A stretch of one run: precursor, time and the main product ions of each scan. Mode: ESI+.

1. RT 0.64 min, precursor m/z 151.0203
130.0121 6
128.0179 20
118.9186 5
111.0195 7
110.0100 52
105.0042 5
100.0223 5
96.9877 15
86.9909 30
82.0150 21
70.9802 14
69.9825 12
68.9815 100
66.0181 27

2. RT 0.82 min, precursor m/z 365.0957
266.0795 6
265.0789 23
203.0548 100
193.0577 16
185.0423 33
184.0560 18
183.0975 6
165.0748 12
147.0605 7
145.0514 11
129.0562 17
111.0490 9
83.0488 6
69.0326 26

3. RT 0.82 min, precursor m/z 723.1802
383.0837 17
382.0846 16
381.0786 100

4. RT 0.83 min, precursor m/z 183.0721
129.0741 6
125.0003 5
99.0445 11
91.0751 5
87.0475 18
86.0944 11
85.0296 15
83.0488 37
81.0339 8
73.0295 5
69.0332 100
61.0288 6

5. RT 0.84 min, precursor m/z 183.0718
136.0724 5
129.0557 5
119.0478 8
111.0420 5
99.0456 11
91.0557 10
87.0422 9
85.0282 39
83.0486 31
74.0315 6
71.0459 5
70.0351 7
69.0339 100
61.0266 6

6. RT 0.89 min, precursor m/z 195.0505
149.0601 21
122.0677 8
121.0646 100
105.0712 9
105.0445 10
103.0539 30
93.0702 52
91.0542 62
81.0712 13
81.0343 7
79.0533 19
78.0439 5
77.0378 42
65.0395 5

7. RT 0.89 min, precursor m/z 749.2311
214.0795 10
213.0766 84
196.0699 10
195.0656 100
177.0562 11
167.0707 7
149.0587 9

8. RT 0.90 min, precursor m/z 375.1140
215.0935 16
213.0895 10
196.0716 9
195.0658 36
193.0567 10
179.0851 11
177.0561 36
167.0712 14
161.0621 9
151.0773 10
150.0611 11
149.0590 100
121.0640 23
105.0730 8

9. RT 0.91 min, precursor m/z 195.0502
149.0606 24
131.0495 7
122.0691 9
121.0659 100
107.0471 8
105.0650 10
103.0531 33
93.0701 47
91.0542 53
81.0697 18
81.0337 10
79.0549 9
78.0432 5
77.0388 41

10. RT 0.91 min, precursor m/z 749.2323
214.0811 8
213.0763 83
196.0697 10
195.0655 100
177.0551 11
167.0704 6
149.0613 6

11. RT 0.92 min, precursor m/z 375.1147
373.1668 9
215.0928 11
214.0828 10
213.0731 13
195.0672 36
179.0708 30
178.0565 9
177.0598 51
167.0794 10
161.0555 9
149.0611 100
121.0637 24
105.0673 7
81.0717 9

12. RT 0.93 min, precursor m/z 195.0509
149.0582 24
131.0466 5
122.0648 10
121.0641 100
105.0693 9
105.0450 6
103.0535 22
95.0497 5
93.0700 38
91.0548 42
81.0695 13
81.0343 6
79.0549 11
77.0388 40

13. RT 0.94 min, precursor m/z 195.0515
149.0603 25
131.0483 8
122.0703 6
121.0649 100
105.0439 5
103.0541 23
95.0494 6
93.0707 29
92.0611 6
91.0546 50
81.0701 11
81.0341 10
79.0536 13
77.0387 38

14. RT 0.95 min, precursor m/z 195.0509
149.0595 28
131.0508 6
122.0691 10
121.0649 100
105.0707 8
103.0538 31
95.0517 5
93.0706 30
92.0570 5
91.0545 44
81.0705 11
81.0319 7
79.0550 11
77.0385 42

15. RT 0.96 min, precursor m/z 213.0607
159.0392 9
149.0597 31
133.0647 10
122.0678 10
121.0648 100
111.0441 11
109.0647 16
105.0685 17
103.0554 20
93.0689 37
91.0533 34
81.0708 25
79.0535 12
77.0394 23

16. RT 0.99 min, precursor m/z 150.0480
121.0631 27
105.0470 17
103.0526 27
95.0492 10
94.0754 6
93.0708 16
92.0563 5
91.0547 75
81.0676 9
81.0321 17
79.0533 8
78.0443 8
77.0390 100
65.0382 14

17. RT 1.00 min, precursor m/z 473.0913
215.0874 11
213.0745 30
197.0787 9
196.0649 13
195.0667 100
179.0693 24
178.0615 11
177.0560 45
167.0679 28
163.0410 13
150.0632 7
149.0598 57
121.0633 7
85.0290 12

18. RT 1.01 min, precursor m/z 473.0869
213.0729 22
197.0832 12
196.0727 14
195.0665 100
179.0677 21
178.0548 14
177.0551 44
167.0685 17
163.0383 13
150.0606 5
149.0620 41
129.0558 8
98.9819 10
85.0302 8

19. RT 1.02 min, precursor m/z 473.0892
213.0758 36
197.0817 17
196.0695 20
195.0652 100
179.0701 21
178.0555 12
177.0553 56
167.0715 22
163.0409 16
150.0692 9
149.0603 45
121.0795 8
98.9888 9
85.0288 14

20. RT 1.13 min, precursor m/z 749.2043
375.1288 7
357.1153 5
339.1072 7
214.0829 8
213.0761 90
196.0690 12
195.0663 100
177.0556 8
167.0756 6
149.0608 6

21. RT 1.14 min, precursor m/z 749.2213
357.1114 6
214.0793 11
213.0757 94
196.0703 14
195.0653 100
177.0520 13
167.0697 10
163.0591 5
149.0586 9

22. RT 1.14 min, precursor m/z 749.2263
375.1224 4
357.1229 5
214.0803 10
213.0763 74
196.0691 12
195.0651 100
177.0556 6
167.0702 6
149.0610 8

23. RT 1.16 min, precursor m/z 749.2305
214.0792 7
213.0755 92
196.0697 10
195.0658 100
177.0542 11
167.0716 7
163.0587 5
149.0585 10

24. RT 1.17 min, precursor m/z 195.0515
149.0586 31
131.0466 7
122.0674 13
121.0648 100
105.0695 8
105.0447 14
103.0524 27
94.0726 7
93.0695 52
91.0545 55
81.0697 14
79.0562 9
78.0424 7
77.0386 40

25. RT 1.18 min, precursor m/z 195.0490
149.0581 15
131.0505 8
122.0659 10
121.0643 100
105.0717 6
105.0459 7
103.0550 20
95.0493 8
93.0696 48
91.0549 56
81.0705 15
81.0336 8
79.0555 19
77.0387 44

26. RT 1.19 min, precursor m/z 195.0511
149.0613 20
122.0702 12
121.0642 100
105.0715 7
105.0446 8
103.0548 21
95.0518 8
93.0699 37
92.0571 8
91.0547 57
81.0690 10
81.0311 7
79.0555 7
77.0382 44

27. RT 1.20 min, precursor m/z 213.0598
177.0518 6
149.0616 24
121.0630 100
109.0780 6
107.0884 5
107.0464 6
103.0586 17
93.0717 19
91.0534 25
81.0739 5
79.0589 7
77.0388 12

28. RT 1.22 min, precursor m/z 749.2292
214.0766 8
213.0758 88
196.0683 10
195.0652 100
177.0539 11
167.0716 6
149.0600 9

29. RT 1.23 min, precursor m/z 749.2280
357.1199 4
214.0786 9
213.0761 83
196.0688 10
195.0654 100
177.0541 11
167.0707 6
149.0590 8

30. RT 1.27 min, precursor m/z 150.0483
121.0655 16
105.0439 8
103.0552 14
95.0496 7
93.0708 18
92.0568 7
91.0553 48
81.0315 7
79.0520 5
78.0422 16
77.0377 100
65.0404 6

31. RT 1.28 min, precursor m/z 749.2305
357.1207 4
214.0781 9
213.0760 86
196.0694 11
195.0654 100
177.0551 10
167.0719 6
149.0593 10

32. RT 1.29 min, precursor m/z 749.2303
214.0809 8
213.0763 81
196.0692 10
195.0659 100
177.0538 10
167.0703 7
149.0592 9

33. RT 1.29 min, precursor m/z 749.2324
214.0793 7
213.0761 86
196.0695 10
195.0658 100
177.0542 11
167.0704 6
149.0597 8

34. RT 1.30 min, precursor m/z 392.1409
213.0735 5
195.0638 67
178.0602 4
177.0566 55
168.0711 4
167.0704 17
150.0639 13
149.0588 100
145.0528 4
127.0362 4
121.0662 15
85.0297 6

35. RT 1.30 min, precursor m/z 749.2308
357.1162 4
214.0789 9
213.0763 84
196.0688 10
195.0654 100
177.0528 11
167.0699 7
149.0594 8

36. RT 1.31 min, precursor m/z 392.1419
196.0668 8
195.0642 49
178.0568 12
177.0546 70
167.0682 30
159.0485 4
150.0634 14
149.0606 100
133.0477 4
121.0656 16
81.0697 7
61.0377 4

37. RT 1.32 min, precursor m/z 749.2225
357.1208 4
214.0789 10
213.0764 80
196.0693 10
195.0653 100
177.0560 11
167.0703 7
149.0594 7

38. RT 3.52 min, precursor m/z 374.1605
354.1285 6
197.0891 7
179.0769 13
177.0522 6
161.0612 5
152.0664 5
151.0735 11
138.0581 13
137.0610 100
127.0425 10
91.0340 5
85.0266 18

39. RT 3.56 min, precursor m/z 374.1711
219.0061 5
197.0892 9
179.0747 6
177.0552 8
169.0861 6
161.0596 14
151.0770 12
145.0527 6
138.0626 9
137.0599 100
133.0625 8
94.0438 6
85.0274 20
81.0693 6

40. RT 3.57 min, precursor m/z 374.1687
196.0822 5
195.0602 6
186.0697 5
179.0718 9
177.0468 9
161.0574 12
151.0772 11
138.0674 5
137.0585 100
131.9401 4
127.0354 6
97.0295 8
85.0280 9
73.0309 5

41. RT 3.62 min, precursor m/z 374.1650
197.0796 5
195.0692 4
179.0720 12
161.0608 8
151.0736 17
138.0632 6
137.0601 100
133.0673 5
99.0405 5
85.0259 6

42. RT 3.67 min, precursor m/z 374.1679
179.1065 5
179.0707 13
169.0880 4
151.0787 8
145.0494 6
138.0624 5
137.0588 100
133.0634 7
97.0276 4
85.0268 17
81.0683 5

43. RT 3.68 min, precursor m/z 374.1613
198.0923 6
197.0810 7
179.1037 4
179.0688 11
161.0614 15
151.0770 9
145.0480 5
138.0629 5
137.0593 100
127.0371 7
97.0275 6
91.0381 4
85.0305 9
81.0706 5

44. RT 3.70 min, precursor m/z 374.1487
197.0832 5
179.0727 10
161.0575 11
151.0772 8
138.0605 8
137.0592 100
133.0634 6
127.0370 7
105.0621 4
85.0295 11

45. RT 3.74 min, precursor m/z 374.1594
197.0835 5
179.0723 6
161.0672 5
151.0745 13
138.0619 11
137.0595 100
85.0279 11

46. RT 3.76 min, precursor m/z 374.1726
197.0796 7
179.0708 10
161.0590 9
151.0765 8
145.0511 7
138.0620 9
137.0592 100
97.0272 5
85.0274 12

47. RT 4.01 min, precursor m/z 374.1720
179.1017 6
179.0685 12
161.0593 13
151.0778 10
145.0444 5
138.0608 6
137.0592 100
85.0276 15

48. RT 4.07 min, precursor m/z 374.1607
197.0809 6
179.0723 10
161.0594 13
151.0706 13
145.0521 10
138.0619 10
137.0604 100
133.0670 4
127.0405 4
109.0643 5
97.0284 4
91.0372 6
85.0268 20

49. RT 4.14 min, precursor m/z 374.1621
197.0796 5
179.0692 11
161.0609 8
151.0742 6
145.0517 5
138.0609 11
137.0598 100
97.0258 6
85.0268 9
69.0325 5

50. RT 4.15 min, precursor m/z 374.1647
197.0789 11
179.0662 12
161.0575 10
151.0751 9
145.0467 8
138.0637 10
137.0600 100
133.0597 8
91.0362 5
85.0278 11

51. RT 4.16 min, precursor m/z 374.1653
197.0769 5
179.0690 8
161.0568 11
151.0769 6
145.0484 4
138.0646 9
137.0595 100
97.0264 7
85.0289 12

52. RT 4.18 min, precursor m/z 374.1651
179.0690 4
161.0598 5
151.0775 9
145.0471 5
138.0630 12
137.0600 100
133.0653 5
85.0270 10

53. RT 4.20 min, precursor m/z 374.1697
179.0680 5
161.0626 4
145.0493 6
138.0630 15
137.0599 100
97.0304 4
85.0277 10

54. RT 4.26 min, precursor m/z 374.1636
151.0755 4
145.0512 5
138.0641 13
137.0593 100
97.0271 5
85.0283 10

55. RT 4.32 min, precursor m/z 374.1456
197.0820 5
179.0719 4
161.0599 5
145.0523 6
138.0626 10
137.0599 100
127.0376 5
85.0270 17

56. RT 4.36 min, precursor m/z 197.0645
151.0751 11
137.0640 7
134.0710 9
133.0654 5
112.9526 5
109.0633 11
107.0458 7
105.0683 26
103.0538 14
82.0704 6
81.0705 100
79.0566 9
77.0453 5

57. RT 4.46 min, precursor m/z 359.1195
197.0822 58
180.0670 7
179.0706 57
177.0543 18
169.0833 9
162.0641 8
161.0588 62
152.0773 12
151.0745 100
145.0344 11
133.0644 39
107.0878 10
93.0730 8
81.0688 33

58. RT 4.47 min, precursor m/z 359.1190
198.0856 6
197.0812 45
179.0710 29
177.0494 22
162.0639 6
161.0585 71
152.0737 11
151.0758 100
135.0773 5
133.0648 38
109.0633 11
105.0662 7
93.0696 8
81.0683 26

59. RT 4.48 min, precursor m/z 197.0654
179.0822 6
161.0525 7
151.0731 6
133.0633 35
115.0518 7
109.0667 6
105.0711 39
103.0536 12
93.0712 6
92.0584 6
91.0554 6
82.0738 8
81.0694 100
79.0523 24

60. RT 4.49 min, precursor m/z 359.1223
198.0862 12
197.0803 54
180.0724 7
179.0709 50
177.0528 9
169.0846 18
162.0685 7
161.0588 74
152.0770 15
151.0752 100
133.0638 30
109.0622 10
105.0703 11
81.0680 47

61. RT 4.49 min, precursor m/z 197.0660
133.0645 37
109.0650 11
106.0741 6
105.0694 41
103.0518 7
93.0692 7
91.0536 5
82.0720 9
81.0695 100
79.0539 22
77.0392 6

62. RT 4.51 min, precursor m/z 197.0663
161.0620 6
133.0658 23
123.0764 6
115.0537 5
109.0661 7
107.0459 6
105.0695 43
103.0588 7
95.0855 8
82.0734 7
81.0699 100
79.0535 20
77.0377 7
71.0118 4

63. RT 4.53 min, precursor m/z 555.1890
398.2933 6
244.0001 7
198.0860 12
197.0815 100
180.0746 10
179.0726 61
169.0892 12
162.0593 10
161.0580 23
151.0760 49
149.0553 7
145.0448 8
111.0394 6
82.0683 5

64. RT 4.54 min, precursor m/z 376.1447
197.0819 40
180.0768 10
179.0695 78
169.0937 8
162.0583 9
161.0608 76
152.0747 15
151.0746 100
134.0721 9
133.0644 41
109.0640 10
105.0686 9
85.0282 21
81.0698 39

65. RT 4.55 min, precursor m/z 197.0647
161.0578 5
151.0728 9
134.0686 4
133.0632 30
123.0747 5
109.0684 12
107.0483 4
105.0697 36
103.0536 11
95.0476 4
81.0700 100
79.0531 26
77.0417 10

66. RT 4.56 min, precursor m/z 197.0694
151.0778 6
134.0664 5
133.0637 30
109.0698 17
107.0470 13
106.0723 5
105.0690 43
103.0527 10
95.0826 6
91.0550 8
82.0709 7
81.0696 100
79.0547 23
77.0407 6

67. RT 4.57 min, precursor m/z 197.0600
161.0604 7
135.1015 6
133.0651 27
115.0542 11
109.0656 9
107.0535 7
105.0712 38
103.0529 9
93.0686 10
82.0719 7
81.0700 100
79.0535 25
77.0393 9
71.0121 6

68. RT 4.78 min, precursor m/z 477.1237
325.0947 12
181.0519 4
164.0431 5
163.0394 100
153.0576 7
99.0436 7
97.0284 12

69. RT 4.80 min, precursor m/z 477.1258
325.0960 13
181.0508 5
164.0420 10
163.0386 100
153.0527 8
97.0304 5

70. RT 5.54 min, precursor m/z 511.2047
313.1577 9
311.1503 20
293.1450 12
177.0527 6
167.1067 12
166.0574 6
150.0955 9
149.0955 100
127.0364 5
123.0433 6
121.1034 8
120.0510 5
93.0705 6
79.0531 6

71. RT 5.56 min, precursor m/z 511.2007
331.1457 8
312.1479 6
311.1462 34
295.1574 6
294.1368 6
293.1326 34
167.1045 24
165.0574 15
150.0985 12
149.0965 100
123.0442 10
121.0977 7
93.0704 11
79.0518 5

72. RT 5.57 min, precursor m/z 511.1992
312.1494 7
311.1492 28
294.1360 5
293.1385 23
195.1106 5
183.1082 5
183.0643 12
167.1042 22
165.0550 10
150.0992 14
149.0965 100
123.0438 7
121.0995 9
67.0566 4

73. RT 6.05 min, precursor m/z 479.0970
326.0955 6
325.0929 19
318.0689 16
317.0639 90
164.0440 14
163.0383 100

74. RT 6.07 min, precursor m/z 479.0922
325.0894 14
318.0669 19
317.0654 100
164.0366 8
163.0385 74

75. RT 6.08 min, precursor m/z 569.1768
263.0844 4
249.1084 16
219.0963 13
213.0715 7
195.0654 25
178.0546 19
177.0539 100
145.0281 6

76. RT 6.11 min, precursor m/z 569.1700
249.1121 10
219.1037 11
195.0636 23
178.0590 14
177.0557 100

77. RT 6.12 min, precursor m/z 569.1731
249.1149 11
195.0661 13
178.0597 14
177.0541 100

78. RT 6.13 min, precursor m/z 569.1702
249.1102 11
219.1019 8
213.0759 5
195.0692 8
178.0574 13
177.0549 100

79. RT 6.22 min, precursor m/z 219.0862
201.0957 19
189.0913 30
186.0695 18
175.0715 16
174.0672 100
173.0657 12
169.0694 16
158.0706 56
157.0629 30
141.0695 46
131.0880 35
131.0527 21
129.0697 67
91.0545 20

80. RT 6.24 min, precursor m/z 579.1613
434.1151 8
433.1111 33
323.1984 8
273.0740 38
272.0681 4
271.0613 100
159.1353 5
147.0662 24
129.0531 19
85.0312 8
71.0517 10

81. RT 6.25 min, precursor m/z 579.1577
435.1159 6
434.1230 11
433.1128 46
383.1111 5
274.0817 7
273.0815 21
272.0561 16
271.0600 100
259.2254 5
153.0173 5
129.0547 8
85.0288 11
71.0492 17

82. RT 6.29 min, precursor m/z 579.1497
434.1244 12
433.1138 49
423.0657 5
274.1014 7
273.0786 9
272.0667 9
271.0602 100
267.0871 6
129.0469 13
85.0284 9

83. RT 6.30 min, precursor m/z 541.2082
441.1680 6
329.3331 6
329.1580 28
311.1512 39
294.1414 9
293.1396 13
195.0607 17
168.1067 6
167.1087 38
149.0964 100
127.0400 7
121.1024 9
111.0541 7
81.0731 12

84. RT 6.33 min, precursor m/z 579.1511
579.1588 5
434.1131 10
433.1135 39
272.0615 20
271.0605 100
207.0634 6
129.0550 6
98.0769 5
85.0291 9
71.0475 6

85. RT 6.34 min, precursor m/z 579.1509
434.1168 14
433.1112 51
272.0615 17
271.0610 100
177.0656 4
129.0540 5
85.0264 6

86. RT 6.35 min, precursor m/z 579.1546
434.1118 14
433.2740 4
433.1122 52
272.0626 14
271.0611 100
207.0706 6
129.0662 7
85.0276 6
71.0490 7

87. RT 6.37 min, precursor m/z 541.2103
329.2064 13
329.1530 34
312.1582 10
311.1511 42
293.1392 14
195.0623 9
177.0616 9
167.1052 86
150.1000 13
149.0954 100
149.0567 10
121.1038 12
97.0294 8
81.0719 17

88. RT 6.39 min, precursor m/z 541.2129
330.1667 12
329.1612 61
312.1677 10
311.1485 47
294.1386 9
293.1362 24
177.0515 18
167.1086 60
150.0977 11
149.0953 100
127.0602 8
127.0347 8
121.1003 12
81.0705 26

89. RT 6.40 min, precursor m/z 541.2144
330.1656 7
329.1571 36
312.1525 9
311.1456 29
293.1422 11
195.0701 7
177.0606 13
168.1091 9
167.1046 50
150.0975 15
149.0958 100
149.0563 8
111.0406 5
81.0692 10

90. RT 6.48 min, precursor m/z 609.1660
464.1258 15
463.1243 51
302.0752 14
301.0714 100
129.0521 5
85.0286 4

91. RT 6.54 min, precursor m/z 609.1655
464.1241 13
463.1225 47
302.0726 16
301.0713 100
85.0296 4

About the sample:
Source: Eremophila perglandulosa
Mass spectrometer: micrOTOF-Q II
Study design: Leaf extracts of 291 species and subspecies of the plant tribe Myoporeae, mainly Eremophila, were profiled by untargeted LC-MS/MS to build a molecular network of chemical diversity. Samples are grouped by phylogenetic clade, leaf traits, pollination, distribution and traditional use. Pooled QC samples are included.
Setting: eremean
Material: leaf extract
Phylogenetic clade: h
Project: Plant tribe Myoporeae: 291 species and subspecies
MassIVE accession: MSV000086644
